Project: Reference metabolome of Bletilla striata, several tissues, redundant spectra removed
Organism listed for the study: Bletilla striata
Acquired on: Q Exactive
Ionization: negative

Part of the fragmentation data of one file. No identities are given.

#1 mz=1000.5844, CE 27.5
strong (>30%): 100.0240 114.8572 138.9355 453.3556 716.8239 870.9871 898.4053

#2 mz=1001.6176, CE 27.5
strong (>30%): 255.2327 483.2726
medium (5-30%): 78.9591 152.9958 341.2337
weak (<5%): 211.1332 256.2357 277.2166 342.2368 484.2773

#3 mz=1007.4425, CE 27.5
strong (>30%): 479.1493
medium (5-30%): 224.0476 421.1075 448.0934 463.1180 464.1255 480.1527
weak (<5%): 223.0397 225.0554 238.0632 379.0968 432.0994 436.1313 449.1026

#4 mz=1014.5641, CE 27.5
strong (>30%): 123.0451 127.0763 153.0559 202.2580 406.2746 457.1715 710.4138

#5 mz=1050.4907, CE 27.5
strong (>30%): 123.0451 124.0485 127.0764 129.0560 153.0558 272.3224 309.3065 325.1831 719.4006
medium (5-30%): 166.1448 204.1252 267.2497

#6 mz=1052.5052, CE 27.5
strong (>30%): 123.0450 127.0763 153.0558 311.1671 457.1646 458.1765 504.8504 608.9276 618.1523

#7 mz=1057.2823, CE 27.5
strong (>30%): 271.0246 300.0272 301.0346 463.0879
medium (5-30%): 151.0035 243.0296 255.0296 464.0910
weak (<5%): 178.9984

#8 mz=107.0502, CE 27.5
strong (>30%): 107.0502
weak (<5%): 77.0397 95.0503

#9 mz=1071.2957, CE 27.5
strong (>30%): 227.0348 255.0297 284.0324 447.0928
medium (5-30%): 256.0361 285.0396 448.0960

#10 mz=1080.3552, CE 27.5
strong (>30%): 153.0556 439.1599 749.2615
medium (5-30%): 123.0447 127.0767 147.0447 171.0660 229.9268 354.8558 440.1678 569.2024 592.7856 960.7516 989.6032 1080.3506

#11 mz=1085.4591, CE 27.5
strong (>30%): 226.0634 241.0869
medium (5-30%): 203.0560 247.0457 445.1501
weak (<5%): 198.0685 221.0666 242.0902 327.2174 371.0975

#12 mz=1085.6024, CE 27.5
strong (>30%): 78.9590 152.9957 431.2198
medium (5-30%): 96.9696
weak (<5%): 171.0063

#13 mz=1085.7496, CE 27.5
strong (>30%): 277.2169 279.2326 291.1964 309.2068
medium (5-30%): 197.1181 235.0821 253.0925
weak (<5%): 195.1388 221.1545 278.2206 310.2104 545.2980

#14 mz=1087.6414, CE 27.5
strong (>30%): 277.2172
medium (5-30%): 86.0727 196.9709 253.0914 349.9636 401.9968 725.1312 752.6762 876.1909

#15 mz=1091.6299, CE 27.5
strong (>30%): 277.2169
weak (<5%): 278.2202

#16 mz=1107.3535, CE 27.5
strong (>30%): 88.9880
medium (5-30%): 439.1602
weak (<5%): 153.0557

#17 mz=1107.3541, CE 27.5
strong (>30%): 88.9880
medium (5-30%): 153.0557 439.1607
weak (<5%): 749.2651

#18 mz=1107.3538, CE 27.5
strong (>30%): 88.9880
weak (<5%): 153.0557 439.1602

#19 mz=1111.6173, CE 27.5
strong (>30%): 78.9590 152.9957 431.2197
medium (5-30%): 96.9696
weak (<5%): 432.2240

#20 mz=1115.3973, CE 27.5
strong (>30%): 226.0634 227.0711 389.1239
medium (5-30%): 183.0813 198.0684 390.1271
weak (<5%): 185.0606 225.0557 228.0745 269.0819

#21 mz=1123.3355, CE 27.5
strong (>30%): 127.0765 171.0662 351.1293
weak (<5%): 352.1326

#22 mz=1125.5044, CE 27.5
strong (>30%): 255.2327 483.2725
medium (5-30%): 78.9590 152.9958 1125.5045
weak (<5%): 227.0327 256.2360 484.2760

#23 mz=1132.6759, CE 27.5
strong (>30%): 255.2327 452.2779
medium (5-30%): 78.9590 196.0378
weak (<5%): 140.0119 256.2360 453.2816

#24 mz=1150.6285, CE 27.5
strong (>30%): 277.2169 474.2621
weak (<5%): 214.0486 278.2204 475.2653

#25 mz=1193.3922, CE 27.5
strong (>30%): 227.0348 255.0297 284.0325 489.1034
medium (5-30%): 256.0359 285.0395 490.1069

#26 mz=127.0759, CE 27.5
strong (>30%): 127.0763
medium (5-30%): 53.3046 92.7270

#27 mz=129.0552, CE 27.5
strong (>30%): 69.2189
medium (5-30%): 59.7027 65.1454 69.2222 98.2067 111.0635

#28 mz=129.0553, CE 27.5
strong (>30%): 69.4595 69.4637
medium (5-30%): 52.3564 75.1311 81.3070

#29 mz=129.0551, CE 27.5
strong (>30%): 69.7425 98.2001
medium (5-30%): 79.1679 114.9361 115.1140 124.6158

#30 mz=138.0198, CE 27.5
strong (>30%): 108.0217 138.0196
weak (<5%): 109.0251
